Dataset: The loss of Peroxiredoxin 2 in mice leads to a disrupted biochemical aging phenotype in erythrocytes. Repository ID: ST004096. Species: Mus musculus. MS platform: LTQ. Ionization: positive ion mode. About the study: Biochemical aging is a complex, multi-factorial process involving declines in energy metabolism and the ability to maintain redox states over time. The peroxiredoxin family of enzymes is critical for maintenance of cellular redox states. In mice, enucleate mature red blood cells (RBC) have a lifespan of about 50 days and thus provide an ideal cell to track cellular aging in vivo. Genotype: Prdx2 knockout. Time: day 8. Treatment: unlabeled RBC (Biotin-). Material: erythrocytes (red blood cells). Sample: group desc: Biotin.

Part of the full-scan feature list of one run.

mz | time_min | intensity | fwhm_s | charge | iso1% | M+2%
620.3 | 4.83 | 1.7e5 | 2 | 1 | 31 | -
749.2 | 4.83 | 1.1e5 | 1 | - | - | -
627.4 | 4.83 | 1.1e5 | 3 | - | - | -
628.2 | 4.83 | 1.0e5 | 2 | - | - | -
925.4 | 4.83 | 9.9e4 | 3 | 1 | 58 | -
607.0 | 4.83 | 9.1e4 | 2 | - | - | -
721.1 | 4.83 | 7.2e4 | 2 | - | - | -
645.1 | 4.84 | 3.6e5 | 2 | 1 | 51 | -
637.7 | 4.84 | 3.1e5 | 2 | - | - | -
638.5 | 4.84 | 3.0e5 | 2 | 1 | 31 | -
630.3 | 4.84 | 2.7e5 | 2 | - | - | -
761.5 | 4.84 | 2.2e5 | 2 | 1 | 66 | -
770.3 | 4.84 | 1.9e5 | 2 | - | - | -
652.2 | 4.84 | 1.2e5 | 3 | - | - | -
634.7 | 4.84 | 1.2e5 | 2 | 1 | 60 | -
958.3 | 4.84 | 1.0e5 | 2 | - | - | -
758.2 | 4.84 | 1.0e5 | 1 | 1 | 64 | -
550.2 | 4.84 | 9.1e4 | 2 | 1 | 47 | 24
649.4 | 4.84 | 8.3e4 | 3 | - | - | -
947.4 | 4.84 | 7.9e4 | 2 | - | - | -
740.2 | 4.84 | 7.4e4 | 2 | - | - | -
633.1 | 4.84 | 7.1e4 | 2 | - | - | -
228.2 | 4.84 | 6.9e4 | 2 | - | - | -
936.4 | 4.84 | 6.6e4 | 1 | - | - | -
653.2 | 4.85 | 2.9e5 | 2 | 1 | 31 | -
660.4 | 4.85 | 2.2e5 | 3 | 1 | 35 | -
562.4 | 4.85 | 1.6e5 | 2 | 1 | 37 | -
778.9 | 4.85 | 1.4e5 | 4 | - | - | -
646.6 | 4.85 | 1.4e5 | 4 | - | - | -
788.8 | 4.85 | 1.4e5 | 2 | 1 | 48 | -
555.5 | 4.85 | 1.1e5 | 2 | - | - | -
561.7 | 4.85 | 1.1e5 | 2 | - | - | -
641.0 | 4.85 | 8.7e4 | 2 | - | - | -
549.6 | 4.85 | 8.6e4 | 2 | - | - | -
784.4 | 4.85 | 8.3e4 | 2 | - | - | -
766.7 | 4.85 | 7.9e4 | 2 | 1 | 51 | -
643.8 | 4.85 | 7.6e4 | 1 | - | - | -
654.7 | 4.85 | 7.3e4 | 1 | - | - | -
775.8 | 4.85 | 6.6e4 | 2 | - | - | -
772.2 | 4.85 | 6.5e4 | 2 | - | - | -
666.9 | 4.85 | 2.4e5 | 2 | - | - | -
668.0 | 4.85 | 2.3e5 | 2 | 1 | 14 | -
659.7 | 4.85 | 2.2e5 | 2 | - | - | -
660.7 | 4.85 | 1.8e5 | 3 | - | - | -
580.6 | 4.85 | 1.7e5 | 2 | 1 | 57 | -
575.4 | 4.85 | 1.7e5 | 2 | - | - | -
569.4 | 4.85 | 1.2e5 | 2 | 1 | 14 | -
574.4 | 4.85 | 1.2e5 | 2 | - | - | -
657.0 | 4.85 | 1.1e5 | 2 | - | - | -
796.7 | 4.85 | 1.0e5 | 2 | - | - | -
806.4 | 4.85 | 1.0e5 | 2 | 1 | 66 | -
642.4 | 4.85 | 7.3e4 | 2 | - | - | -
810.6 | 4.85 | 7.1e4 | 3 | - | - | -
805.5 | 4.85 | 6.9e4 | 2 | - | - | -
668.8 | 4.85 | 6.6e4 | 3 | - | - | -
674.3 | 4.86 | 2.0e5 | 2 | - | - | -
681.8 | 4.86 | 1.8e5 | 2 | - | - | -
675.1 | 4.86 | 1.5e5 | 2 | 1 | 61 | -
587.6 | 4.86 | 1.4e5 | 4 | - | - | -
594.0 | 4.86 | 1.3e5 | 2 | - | - | -
696.3 | 4.86 | 1.3e5 | 2 | - | - | -
599.4 | 4.86 | 1.3e5 | 2 | - | - | -
593.2 | 4.86 | 1.0e5 | 2 | - | - | -
678.8 | 4.86 | 9.5e4 | 2 | - | - | -
823.0 | 4.86 | 7.5e4 | 2 | - | - | -
677.3 | 4.86 | 6.8e4 | 1 | - | - | -
815.3 | 4.86 | 6.6e4 | 2 | 1 | 82 | -
618.6 | 4.87 | 1.4e5 | 3 | - | - | -
612.1 | 4.87 | 1.3e5 | 2 | - | - | -
833.3 | 4.87 | 1.3e5 | 2 | 1 | 32 | -
599.9 | 4.87 | 1.1e5 | 3 | - | - | -
711.1 | 4.87 | 9.3e4 | 2 | - | - | -
613.3 | 4.87 | 8.9e4 | 3 | - | - | -
937.5 | 4.87 | 8.9e4 | 6 | - | - | -
703.8 | 4.87 | 8.5e4 | 2 | - | - | -
832.1 | 4.87 | 8.3e4 | 2 | - | - | -
619.6 | 4.87 | 9.8e4 | 2 | - | - | -
718.7 | 4.87 | 7.9e4 | 2 | - | - | -
725.7 | 4.87 | 7.1e4 | 1 | - | - | -
186.2 | 4.89 | 4.3e5 | 2 | 1 | 14 | -
562.2 | 4.89 | 7.6e4 | 3 | - | - | -
223.1 | 4.89 | 6.3e4 | 4 | - | - | -
225.2 | 4.92 | 1.4e5 | 2 | 1 | 22 | -
218.1 | 4.92 | 7.1e4 | 3 | - | - | -
344.3 | 4.93 | 2.1e5 | 2 | 1 | 24 | -
288.3 | 4.93 | 1.6e5 | 2 | 1 | 19 | -
304.3 | 4.93 | 7.4e4 | 2 | - | - | -
542.2 | 4.94 | 8.1e4 | 2 | 1 | 32 | 18
377.2 | 4.95 | 8.8e4 | 2 | 1 | 26 | -
356.1 | 4.95 | 6.8e4 | 2 | 1 | 34 | -
399.3 | 4.95 | 6.7e4 | 2 | - | - | -
586.3 | 4.95 | 6.4e4 | 2 | 1 | 33 | -
347.0 | 4.96 | 8.8e4 | 2 | - | - | -
346.2 | 4.96 | 7.3e4 | 2 | - | - | -
370.3 | 4.99 | 6.6e4 | 2 | 1 | 32 | -
332.2 | 5.01 | 3.2e5 | 3 | 1 | 24 | 12
394.5 | 5.02 | 7.6e4 | 4 | - | - | -
248.0 | 5.04 | 1.8e5 | 2 | 1 | 19 | 26
231.1 | 5.04 | 1.0e5 | 2 | - | - | -
253.2 | 5.04 | 7.2e4 | 2 | - | - | -
316.3 | 5.04 | 6.7e4 | 2 | - | - | -
292.0 | 5.04 | 4.3e5 | 2 | 1 | 16 | -
297.2 | 5.04 | 2.2e5 | 2 | 1 | 22 | -
372.3 | 5.04 | 2.2e5 | 1 | 1 | 26 | 6
300.1 | 5.06 | 5.8e5 | 1 | 1 | 24 | -
232.1 | 5.06 | 4.3e5 | 2 | 1 | 16 | -
263.8 | 5.06 | 2.9e5 | 2 | 1 | 17 | 4
269.2 | 5.06 | 2.5e5 | 2 | 1 | 16 | -
215.2 | 5.06 | 1.5e5 | 2 | - | - | -
398.3 | 5.06 | 1.0e5 | 2 | - | - | -
237.2 | 5.07 | 6.7e4 | 3 | - | - | -
302.3 | 5.08 | 6.1e5 | 1 | 1 | 20 | -
286.1 | 5.08 | 6.6e4 | 4 | - | - | -
424.4 | 5.08 | 2.3e5 | 2 | 1 | 29 | -
254.1 | 5.08 | 1.5e5 | 2 | - | - | -
448.4 | 5.08 | 1.0e5 | 2 | 1 | 46 | -
291.3 | 5.08 | 1.0e5 | 2 | - | - | -
234.1 | 5.08 | 8.2e4 | 14 | - | - | -
850.1 | 5.09 | 6.6e4 | 2 | - | - | -
431.9 | 5.10 | 8.0e6 | 2 | 1 | 21 | 5
437.2 | 5.10 | 9.9e5 | 2 | 1 | 24 | 6
850.9 | 5.10 | 6.4e5 | 2 | 1 | 38 | 9
474.0 | 5.10 | 5.3e5 | 2 | 1 | 28 | 6
846.8 | 5.10 | 4.6e5 | 2 | - | - | -
149.1 | 5.10 | 1.4e5 | 2 | - | - | -
446.2 | 5.10 | 1.2e5 | 2 | 1 | 33 | -
415.2 | 5.10 | 7.9e4 | 2 | - | - | -
460.2 | 5.10 | 6.9e4 | 2 | 1 | 32 | -
854.3 | 5.10 | 6.3e4 | 2 | - | - | -
813.2 | 5.10 | 2.5e5 | 1 | - | - | -
814.6 | 5.10 | 1.2e5 | 2 | 1 | 30 | -
400.4 | 5.11 | 1.7e6 | 1 | 1 | 28 | 4
239.2 | 5.11 | 7.0e4 | 4 | - | - | -
426.4 | 5.12 | 1.1e6 | 1 | 1 | 28 | 5
417.2 | 5.12 | 1.9e5 | 2 | - | - | -
440.3 | 5.12 | 6.6e4 | 2 | - | - | -
418.4 | 5.12 | 1.2e5 | 2 | - | - | -
420.1 | 5.12 | 8.7e4 | 8 | - | - | -
416.1 | 5.12 | 7.5e4 | 2 | - | - | -
262.0 | 5.14 | 2.8e6 | 2 | 1 | 14 | 2
245.0 | 5.14 | 1.1e6 | 1 | - | - | -
267.2 | 5.14 | 7.4e5 | 2 | 1 | 16 | -
684.9 | 5.14 | 1.5e5 | 2 | 1 | 27 | -
362.1 | 5.14 | 9.1e4 | 2 | - | - | -
431.4 | 5.14 | 7.3e4 | 3 | - | - | -
216.2 | 5.14 | 7.3e4 | 3 | - | - | -
394.5 | 5.15 | 1.1e5 | 4 | - | - | -
367.3 | 5.15 | 7.4e4 | 2 | - | - | -
428.4 | 5.16 | 6.9e5 | 2 | 1 | 29 | -
403.9 | 5.16 | 1.0e5 | 1 | - | - | -
292.1 | 5.16 | 7.4e4 | 2 | - | - | -
411.9 | 5.16 | 6.5e4 | 2 | - | - | -
246.0 | 5.16 | 6.0e6 | 2 | 1 | 14 | 2
277.9 | 5.16 | 3.9e6 | 2 | 1 | 14 | 2
229.2 | 5.16 | 1.9e6 | 2 | 1 | 16 | 3
283.2 | 5.16 | 1.7e6 | 2 | 1 | 16 | 3
277.2 | 5.16 | 5.4e5 | 2 | - | - | -
228.4 | 5.16 | 5.0e5 | 1 | - | - | -
102.2 | 5.16 | 3.0e5 | 134 | 1 | 12 | -
276.3 | 5.16 | 1.4e5 | 2 | - | - | -
260.0 | 5.16 | 1.4e5 | 2 | - | - | -
542.7 | 5.16 | 1.3e5 | 1 | - | - | -
510.4 | 5.16 | 8.5e4 | 2 | - | - | -
251.2 | 5.17 | 4.7e5 | 2 | 1 | 16 | -
468.4 | 5.17 | 6.8e4 | 1 | - | - | -
762.3 | 5.17 | 4.4e5 | 2 | 1 | 43 | 13
398.2 | 5.17 | 6.7e4 | 3 | - | - | -
354.2 | 5.18 | 1.5e7 | 2 | 1 | 19 | 3
359.3 | 5.18 | 4.8e6 | 2 | 1 | 23 | 4
336.8 | 5.18 | 6.6e5 | 2 | 1 | 17 | -
794.3 | 5.18 | 8.2e4 | 3 | 1 | 43 | 14
399.3 | 5.18 | 7.0e4 | 2 | - | - | -
337.0 | 5.19 | 4.1e5 | 3 | 1 | 28 | -
732.2 | 5.19 | 2.5e5 | 2 | 1 | 33 | 11
336.3 | 5.19 | 9.4e4 | 3 | - | - | -
647.1 | 5.19 | 9.1e5 | 2 | - | - | -
384.2 | 5.19 | 2.3e5 | 3 | 1 | 30 | -
378.1 | 5.19 | 1.5e5 | 2 | 1 | 29 | -
389.3 | 5.19 | 1.4e5 | 3 | - | - | -
375.3 | 5.19 | 8.8e4 | 3 | - | - | -
489.4 | 5.19 | 6.4e4 | 2 | - | - | -
324.3 | 5.20 | 2.0e7 | 1 | 1 | 23 | 3
323.6 | 5.20 | 2.7e6 | 1 | - | - | -
346.3 | 5.20 | 2.2e6 | 2 | 1 | 26 | 4
669.3 | 5.20 | 9.9e5 | 1 | 1 | 45 | 12
648.1 | 5.20 | 6.3e5 | 1 | 1 | 20 | 4
377.3 | 5.20 | 3.5e5 | 2 | - | - | -
646.2 | 5.20 | 3.4e5 | 2 | - | - | -
668.4 | 5.20 | 2.8e5 | 2 | - | - | -
322.5 | 5.20 | 2.7e5 | 1 | - | - | -
383.1 | 5.20 | 1.7e5 | 2 | - | - | -
376.3 | 5.20 | 1.4e5 | 1 | - | - | -
792.3 | 5.20 | 1.1e5 | 11 | 1 | 60 | -
321.3 | 5.20 | 9.7e4 | 2 | - | - | -
778.0 | 5.21 | 3.8e5 | 2 | 1 | 26 | 19
746.3 | 5.21 | 1.7e6 | 2 | 1 | 37 | 16
768.4 | 5.21 | 1.5e5 | 2 | 1 | 37 | 19
777.4 | 5.21 | 8.3e4 | 4 | - | - | -
276.1 | 5.22 | 7.4e4 | 2 | - | - | -
790.4 | 5.22 | 6.9e4 | 2 | 1 | 61 | -
760.3 | 5.23 | 2.0e5 | 2 | - | - | -
260.1 | 5.24 | 3.5e5 | 2 | 1 | 20 | -
367.3 | 5.24 | 1.7e5 | 2 | - | - | -
297.3 | 5.24 | 1.6e5 | 2 | 1 | 21 | -
243.2 | 5.24 | 1.4e5 | 2 | - | - | -
362.1 | 5.24 | 1.0e5 | 2 | - | - | -
345.2 | 5.24 | 6.3e4 | 3 | - | - | -
660.3 | 5.25 | 9.4e4 | 2 | 1 | 52 | 25
292.1 | 5.25 | 8.9e4 | 2 | - | - | -
423.1 | 5.25 | 9.1e4 | 4 | - | - | -
213.2 | 5.25 | 6.7e4 | 6 | - | - | -
774.4 | 5.26 | 2.1e5 | 2 | 1 | 62 | -
546.2 | 5.26 | 1.5e5 | 2 | 1 | 38 | 15
477.4 | 5.26 | 7.6e4 | 2 | - | - | -
441.3 | 5.27 | 3.4e5 | 5 | 1 | 31 | 12
810.3 | 5.27 | 7.7e4 | 11 | - | - | -
863.1 | 5.27 | 6.5e4 | 3 | - | - | -
322.3 | 5.27 | 1.9e5 | 2 | - | - | -
372.1 | 5.27 | 8.2e4 | 3 | - | - | -
753.1 | 5.27 | 7.7e4 | 2 | 1 | 51 | -
752.3 | 5.27 | 6.3e4 | 2 | - | - | -
329.9 | 5.28 | 5.6e5 | 1 | - | - | -
435.7 | 5.28 | 3.1e5 | 3 | 1 | 18 | -
313.1 | 5.28 | 1.6e5 | 2 | 1 | 26 | -
335.2 | 5.28 | 1.2e5 | 2 | - | - | -
747.4 | 5.28 | 7.2e4 | 2 | 1 | 58 | -
450.1 | 5.28 | 6.9e4 | 5 | 1 | 48 | -
435.2 | 5.29 | 5.7e5 | 2 | - | - | -
859.0 | 5.29 | 4.7e5 | 3 | 1 | 65 | 19
853.5 | 5.29 | 4.0e5 | 2 | 1 | 32 | 15
290.0 | 5.29 | 9.5e4 | 2 | - | - | -
227.2 | 5.29 | 7.3e4 | 6 | - | - | -
830.7 | 5.29 | 6.8e4 | 4 | - | - | -
433.3 | 5.29 | 6.8e4 | 7 | - | - | -
419.1 | 5.29 | 1.2e6 | 5 | 1 | 28 | -
279.0 | 5.29 | 5.3e5 | 2 | 1 | 18 | -
477.9 | 5.29 | 2.0e5 | 4 | 1 | 33 | -
852.7 | 5.29 | 1.3e5 | 4 | - | - | -
288.1 | 5.29 | 7.7e4 | 2 | - | - | -
376.1 | 5.30 | 1.3e5 | 3 | - | - | -
337.9 | 5.30 | 1.1e5 | 2 | - | - | -
301.2 | 5.30 | 1.0e5 | 3 | - | - | -
835.2 | 5.30 | 7.5e4 | 6 | - | - | -
434.3 | 5.31 | 1.2e5 | 3 | - | - | -
728.2 | 5.31 | 6.5e4 | 3 | - | - | -
274.1 | 5.31 | 4.0e5 | 2 | 1 | 18 | -
399.2 | 5.31 | 2.3e5 | 2 | - | - | -
257.2 | 5.31 | 1.9e5 | 2 | - | - | -
311.3 | 5.31 | 1.4e5 | 2 | 1 | 33 | -
421.2 | 5.31 | 1.1e5 | 4 | 1 | 34 | -
386.2 | 5.31 | 8.2e4 | 2 | - | - | -
852.1 | 5.31 | 6.4e4 | 4 | - | - | -
200.2 | 5.32 | 8.2e4 | 2 | - | - | -
574.2 | 5.33 | 8.7e4 | 2 | 1 | 60 | -
201.0 | 5.33 | 7.1e4 | 10 | - | - | -
400.1 | 5.35 | 3.3e5 | 2 | 1 | 38 | 14
376.1 | 5.35 | 1.5e5 | 2 | - | - | -
756.4 | 5.35 | 1.3e5 | 4 | - | - | -
405.3 | 5.35 | 1.1e5 | 2 | 1 | 32 | -
381.2 | 5.35 | 6.6e4 | 8 | - | - | -
290.1 | 5.35 | 1.6e5 | 2 | 1 | 33 | -
445.3 | 5.35 | 8.1e4 | 9 | - | - | -
344.2 | 5.36 | 8.4e4 | 3 | - | - | -
396.1 | 5.37 | 3.8e5 | 3 | 1 | 22 | -
300.1 | 5.37 | 8.2e4 | 8 | - | - | -
380.1 | 5.37 | 1.7e5 | 2 | - | - | -
768.4 | 5.37 | 1.0e5 | 8 | 1 | 40 | 29
785.5 | 5.37 | 7.7e4 | 2 | 1 | 29 | 20
382.2 | 5.37 | 6.8e4 | 6 | - | - | -
304.1 | 5.38 | 1.9e5 | 2 | - | - | -
804.5 | 5.38 | 1.5e5 | 7 | 1 | 59 | -
288.1 | 5.38 | 8.8e4 | 3 | - | - | -
782.4 | 5.39 | 4.1e5 | 6 | 1 | 50 | 22
214.3 | 5.40 | 2.3e5 | 2 | 1 | 26 | -
348.1 | 5.40 | 1.2e5 | 2 | - | - | -
430.4 | 5.40 | 7.7e4 | 5 | - | - | -
101.2 | 5.41 | 8.1e4 | 46 | - | - | -
472.2 | 5.42 | 2.6e5 | 2 | 1 | 35 | 8
380.2 | 5.42 | 1.3e5 | 2 | - | - | -
477.5 | 5.42 | 1.2e5 | 3 | - | - | -
526.1 | 5.43 | 1.2e6 | 2 | 1 | 27 | -
548.3 | 5.43 | 2.0e5 | 2 | 1 | 25 | -
444.1 | 5.43 | 8.6e4 | 3 | - | - | -
302.1 | 5.43 | 8.4e4 | 3 | - | - | -
544.2 | 5.43 | 3.0e5 | 1 | 1 | 37 | -
470.2 | 5.43 | 1.9e5 | 1 | 1 | 28 | -
566.3 | 5.43 | 1.2e5 | 1 | - | - | -
502.1 | 5.44 | 2.3e6 | 2 | 1 | 30 | 7
524.2 | 5.44 | 3.6e5 | 2 | 1 | 47 | -
363.0 | 5.44 | 8.1e4 | 2 | - | - | -
520.3 | 5.45 | 4.2e5 | 2 | 1 | 30 | -
542.3 | 5.45 | 1.2e5 | 2 | - | - | -
365.4 | 5.45 | 8.3e4 | 5 | - | - | -
426.1 | 5.45 | 2.2e5 | 3 | 1 | 35 | -
478.1 | 5.45 | 1.6e5 | 2 | 1 | 29 | -
811.4 | 5.46 | 1.2e5 | 12 | - | - | -
678.4 | 5.46 | 1.1e5 | 2 | - | - | -
766.4 | 5.46 | 8.2e4 | 3 | 1 | 50 | -
468.1 | 5.46 | 7.7e4 | 5 | - | - | -
414.2 | 5.47 | 5.9e5 | 2 | 1 | 29 | 8
419.2 | 5.47 | 3.4e5 | 4 | - | - | -
528.2 | 5.47 | 3.2e5 | 2 | 1 | 37 | -
590.3 | 5.47 | 2.4e5 | 2 | 1 | 28 | 15
634.4 | 5.47 | 1.8e5 | 2 | 1 | 42 | -
812.5 | 5.47 | 1.5e5 | 9 | 1 | 60 | -
530.2 | 5.47 | 1.3e5 | 2 | 1 | 34 | -
679.5 | 5.47 | 9.3e4 | 4 | 1 | 53 | -
551.4 | 5.47 | 9.1e4 | 2 | - | - | -
413.4 | 5.47 | 8.6e4 | 4 | - | - | -
425.5 | 5.47 | 7.9e4 | 2 | - | - | -
835.5 | 5.47 | 6.7e4 | 6 | - | - | -
552.4 | 5.47 | 6.6e4 | 2 | - | - | -
458.2 | 5.47 | 4.7e5 | 2 | 1 | 31 | 8
546.3 | 5.47 | 2.5e5 | 2 | 1 | 39 | -
463.4 | 5.47 | 2.0e5 | 2 | 1 | 35 | -
507.4 | 5.47 | 1.7e5 | 2 | 1 | 23 | 17
382.1 | 5.47 | 1.5e5 | 2 | - | - | -
391.1 | 5.47 | 1.3e5 | 13 | - | - | -
318.1 | 5.47 | 1.3e5 | 3 | 1 | 26 | -
814.6 | 5.47 | 1.1e5 | 3 | 1 | 56 | -
307.1 | 5.48 | 1.5e6 | 2 | 1 | 20 | 3
365.9 | 5.48 | 3.6e5 | 2 | 1 | 26 | -
329.3 | 5.48 | 3.6e5 | 3 | - | - | -
323.5 | 5.48 | 3.5e5 | 2 | - | - | -
370.2 | 5.48 | 1.8e5 | 2 | 1 | 34 | -
622.3 | 5.48 | 8.0e4 | 6 | 1 | 53 | -
394.4 | 5.48 | 7.6e4 | 9 | - | - | -
470.1 | 5.49 | 2.3e5 | 2 | 1 | 37 | -
828.6 | 5.49 | 6.7e5 | 2 | 1 | 59 | -
850.4 | 5.49 | 2.6e5 | 2 | 1 | 60 | -
130.2 | 5.50 | 8.3e4 | 21 | - | - | -
680.0 | 5.51 | 4.0e5 | 5 | 1 | 55 | 19
722.2 | 5.51 | 2.4e5 | 4 | 1 | 44 | 14
428.1 | 5.51 | 6.8e5 | 2 | 1 | 34 | -
496.3 | 5.51 | 5.9e5 | 2 | 1 | 23 | -
454.1 | 5.51 | 2.2e5 | 2 | 1 | 29 | -
518.4 | 5.51 | 1.6e5 | 2 | - | - | -
472.2 | 5.51 | 9.7e4 | 2 | - | - | -
794.5 | 5.51 | 7.4e4 | 6 | 1 | 56 | -
663.4 | 5.52 | 4.3e5 | 4 | 1 | 42 | 13
433.4 | 5.52 | 1.5e5 | 2 | - | - | -
425.4 | 5.52 | 1.1e5 | 2 | - | - | -
842.6 | 5.53 | 1.1e5 | 2 | 1 | 37 | -
345.1 | 5.53 | 1.1e5 | 2 | - | - | -
361.4 | 5.53 | 1.0e5 | 3 | - | - | -
411.2 | 5.53 | 8.1e4 | 12 | - | - | -
362.0 | 5.53 | 4.2e5 | 3 | 1 | 23 | -
522.3 | 5.53 | 2.6e5 | 2 | 1 | 18 | -
367.3 | 5.53 | 9.2e4 | 3 | - | - | -
427.4 | 5.53 | 7.2e4 | 3 | - | - | -
160.9 | 5.53 | 6.9e4 | 25 | - | - | -
530.2 | 5.54 | 6.7e5 | 2 | 1 | 32 | 6
480.1 | 5.54 | 1.9e5 | 2 | 1 | 26 | -
832.4 | 5.54 | 1.6e5 | 2 | 1 | 70 | -
544.3 | 5.54 | 1.4e5 | 2 | 1 | 35 | -
552.3 | 5.54 | 1.2e5 | 1 | 1 | 37 | -
332.1 | 5.54 | 1.2e5 | 2 | 1 | 37 | 25
834.5 | 5.54 | 9.6e4 | 11 | - | - | -
685.5 | 5.54 | 7.5e4 | 4 | - | - | -
816.6 | 5.54 | 6.8e4 | 2 | 1 | 63 | -
756.5 | 5.55 | 2.5e6 | 2 | 1 | 39 | 12
464.2 | 5.55 | 2.8e5 | 2 | 1 | 34 | 26
828.4 | 5.55 | 2.3e5 | 2 | 1 | 47 | -
725.5 | 5.55 | 1.5e5 | 7 | - | - | -
768.5 | 5.55 | 1.3e5 | 2 | 1 | 48 | -
810.5 | 5.55 | 1.2e5 | 4 | - | - | -
824.2 | 5.55 | 8.1e4 | 2 | 1 | 42 | -
469.4 | 5.55 | 6.6e4 | 2 | - | - | -
496.4 | 5.55 | 6.4e5 | 2 | 1 | 26 | 8
518.3 | 5.55 | 2.3e5 | 2 | 1 | 33 | -
856.5 | 5.55 | 8.5e4 | 2 | 1 | 57 | -
734.5 | 5.56 | 1.4e6 | 6 | 1 | 42 | 11
442.2 | 5.57 | 9.6e5 | 2 | 1 | 25 | -
806.4 | 5.57 | 2.2e5 | 6 | 1 | 50 | -
447.4 | 5.57 | 1.2e5 | 2 | 1 | 31 | 19
522.4 | 5.58 | 7.7e4 | 2 | 1 | 35 | 9
703.4 | 5.59 | 5.5e5 | 5 | 1 | 42 | -
726.5 | 5.60 | 6.8e4 | 7 | - | - | -
808.5 | 5.61 | 6.3e4 | 6 | - | - | -
731.4 | 5.63 | 8.6e4 | 5 | - | - | -
723.5 | 5.63 | 7.6e4 | 2 | 1 | 43 | -
456.1 | 5.64 | 1.5e7 | 1 | 1 | 25 | 5
461.4 | 5.64 | 1.6e6 | 2 | 1 | 28 | 5
439.2 | 5.64 | 5.7e5 | 2 | 1 | 30 | -
497.9 | 5.64 | 3.0e5 | 2 | 1 | 30 | 7
897.7 | 5.64 | 2.5e5 | 1 | 1 | 76 | -
897.0 | 5.64 | 1.6e5 | 3 | - | - | -
752.5 | 5.65 | 8.0e4 | 4 | - | - | -
733.7 | 5.65 | 7.1e4 | 4 | - | - | -
394.5 | 5.66 | 9.3e4 | 3 | - | - | -
330.1 | 5.66 | 1.2e5 | 3 | 1 | 33 | 14
419.2 | 5.68 | 1.3e5 | 4 | 1 | 41 | 17
732.5 | 5.68 | 1.1e5 | 3 | - | - | -
754.6 | 5.68 | 7.9e4 | 3 | 1 | 61 | -
760.5 | 5.69 | 1.1e6 | 5 | 1 | 43 | 12
781.8 | 5.69 | 1.8e5 | 4 | - | - | -
832.4 | 5.69 | 7.1e4 | 4 | 1 | 63 | -
794.3 | 5.70 | 2.0e5 | 4 | - | - | -
470.2 | 5.71 | 2.9e6 | 2 | 1 | 28 | 5
475.4 | 5.71 | 3.9e5 | 2 | 1 | 33 | 7
